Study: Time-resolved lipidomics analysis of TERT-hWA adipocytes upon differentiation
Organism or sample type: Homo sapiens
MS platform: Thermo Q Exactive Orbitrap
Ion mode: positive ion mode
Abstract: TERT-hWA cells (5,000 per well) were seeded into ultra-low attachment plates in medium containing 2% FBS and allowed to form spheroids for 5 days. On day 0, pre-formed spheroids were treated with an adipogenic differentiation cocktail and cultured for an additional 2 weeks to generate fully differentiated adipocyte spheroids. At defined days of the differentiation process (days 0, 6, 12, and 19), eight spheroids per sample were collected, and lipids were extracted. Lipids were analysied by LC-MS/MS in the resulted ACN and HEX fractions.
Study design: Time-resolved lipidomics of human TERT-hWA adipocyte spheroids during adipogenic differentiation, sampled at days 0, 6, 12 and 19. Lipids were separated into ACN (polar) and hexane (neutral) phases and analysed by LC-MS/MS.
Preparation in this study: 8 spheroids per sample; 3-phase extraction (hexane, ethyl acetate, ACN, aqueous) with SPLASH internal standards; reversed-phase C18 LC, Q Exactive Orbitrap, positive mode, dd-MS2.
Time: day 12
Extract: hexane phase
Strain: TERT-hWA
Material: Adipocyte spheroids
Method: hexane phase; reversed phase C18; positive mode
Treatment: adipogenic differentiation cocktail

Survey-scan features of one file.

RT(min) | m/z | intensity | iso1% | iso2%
11.30 | 684.5797 | 3.2e4 | - | -
11.30 | 373.1396 | 2.9e4 | - | -
11.30 | 316.2486 | 2.6e4 | - | -
11.34 | 715.5491 | 3.4e5 | 44 | 13
11.34 | 710.5935 | 3.0e5 | 45 | 12
11.34 | 731.5223 | 1.1e5 | 43 | -
11.34 | 283.1510 | 3.8e4 | - | -
11.34 | 391.1075 | 3.7e4 | - | -
11.34 | 284.1859 | 3.6e4 | - | -
11.34 | 381.3413 | 3.3e4 | - | -
11.34 | 280.1756 | 2.7e4 | - | -
11.39 | 520.4735 | 1.7e5 | 41 | -
11.39 | 548.5050 | 1.4e5 | 36 | -
11.39 | 541.4024 | 9.7e4 | - | -
11.39 | 352.1031 | 3.4e4 | - | -
11.39 | 460.3063 | 3.3e4 | - | -
11.39 | 330.2640 | 2.7e4 | - | -
11.43 | 643.4918 | 6.3e4 | - | -
11.43 | 801.6216 | 6.2e4 | - | -
11.43 | 644.4951 | 5.9e4 | - | -
11.43 | 348.9904 | 4.7e4 | - | -
11.43 | 399.1783 | 3.5e4 | - | -
11.43 | 259.2055 | 3.4e4 | - | -
11.43 | 260.1940 | 3.3e4 | - | -
11.43 | 300.2537 | 3.2e4 | - | -
11.47 | 788.5539 | 1.5e5 | 56 | -
11.47 | 742.5127 | 6.2e4 | - | -
11.47 | 256.8507 | 3.5e4 | - | -
11.47 | 409.2719 | 3.4e4 | - | -
11.52 | 793.5088 | 1.9e5 | 50 | -
11.52 | 908.2392 | 1.1e5 | 82 | 83
11.52 | 816.5852 | 7.8e4 | 61 | -
11.52 | 546.4889 | 5.3e4 | - | -
11.52 | 809.4830 | 4.6e4 | - | -
11.52 | 442.3026 | 4.2e4 | - | -
11.56 | 715.4728 | 2.2e5 | 45 | -
11.56 | 650.5363 | 1.9e5 | 44 | -
11.56 | 634.5413 | 1.7e5 | 47 | -
11.56 | 655.4925 | 1.2e5 | - | -
11.56 | 662.5723 | 1.0e5 | - | -
11.56 | 760.5308 | 9.9e4 | 77 | -
11.56 | 767.5811 | 7.6e4 | - | -
11.56 | 762.6251 | 5.7e4 | - | -
11.56 | 678.5679 | 5.6e4 | - | -
11.56 | 688.5216 | 4.5e4 | - | -
11.56 | 269.0745 | 4.4e4 | - | -
11.56 | 775.6060 | 3.8e4 | - | -
11.56 | 253.1423 | 3.4e4 | - | -
11.61 | 255.0589 | 2.2e5 | - | -
11.61 | 626.2159 | 4.0e4 | - | -
11.61 | 274.1644 | 3.7e4 | - | -
11.65 | 799.5277 | 9.4e4 | - | -
11.65 | 848.2719 | 8.9e4 | - | -
11.65 | 794.5712 | 7.2e4 | - | -
11.65 | 262.1652 | 4.9e4 | - | -
11.65 | 251.1636 | 4.6e4 | - | -
11.65 | 719.8547 | 3.8e4 | - | -
11.65 | 311.1468 | 3.0e4 | - | -
11.70 | 271.0329 | 6.7e4 | - | -
11.70 | 676.5512 | 5.7e4 | - | -
11.70 | 529.4621 | 4.2e4 | - | -
11.70 | 436.8573 | 3.9e4 | - | -
11.70 | 906.8261 | 3.6e4 | - | -
11.70 | 360.3109 | 3.4e4 | - | -
11.70 | 267.1206 | 3.4e4 | - | -
11.70 | 392.3737 | 2.7e4 | - | -
11.74 | 624.6405 | 2.7e5 | 46 | -
11.74 | 610.6245 | 2.0e5 | 44 | -
11.74 | 568.5783 | 1.9e5 | 41 | -
11.74 | 1096.0466 | 1.5e5 | 71 | -
11.74 | 596.6094 | 1.1e5 | 45 | -
11.74 | 359.2540 | 5.4e4 | - | -
11.74 | 742.7615 | 3.1e4 | - | -
11.74 | 384.3473 | 3.0e4 | - | -
11.74 | 507.8597 | 2.9e4 | - | -
11.79 | 670.5618 | 1.2e5 | - | -
11.79 | 675.5172 | 1.1e5 | - | -
11.79 | 532.5306 | 7.3e4 | - | -
11.79 | 638.5365 | 5.4e4 | - | -
11.79 | 702.5354 | 4.7e4 | - | -
11.79 | 674.7755 | 4.2e4 | - | -
11.79 | 541.4502 | 4.0e4 | - | -
11.79 | 478.1787 | 3.6e4 | - | -
11.79 | 468.8902 | 3.6e4 | - | -
11.79 | 263.0817 | 3.5e4 | - | -
11.79 | 385.2351 | 3.3e4 | - | -
11.83 | 637.4593 | 2.5e5 | 51 | -
11.83 | 712.2342 | 1.1e5 | - | -
11.83 | 628.5004 | 5.3e4 | - | -
11.83 | 696.5761 | 4.8e4 | - | -
11.83 | 434.7807 | 4.1e4 | - | -
11.83 | 332.3313 | 4.1e4 | - | -
11.88 | 638.5719 | 3.7e5 | 45 | -
11.88 | 639.4960 | 1.4e5 | 32 | -
11.88 | 339.2885 | 7.3e4 | - | -
11.88 | 352.2481 | 4.0e4 | - | -
11.88 | 422.2901 | 4.0e4 | - | -
11.88 | 342.3003 | 3.7e4 | - | -
11.88 | 740.7653 | 3.2e4 | - | -
11.92 | 634.5402 | 1.3e5 | - | -
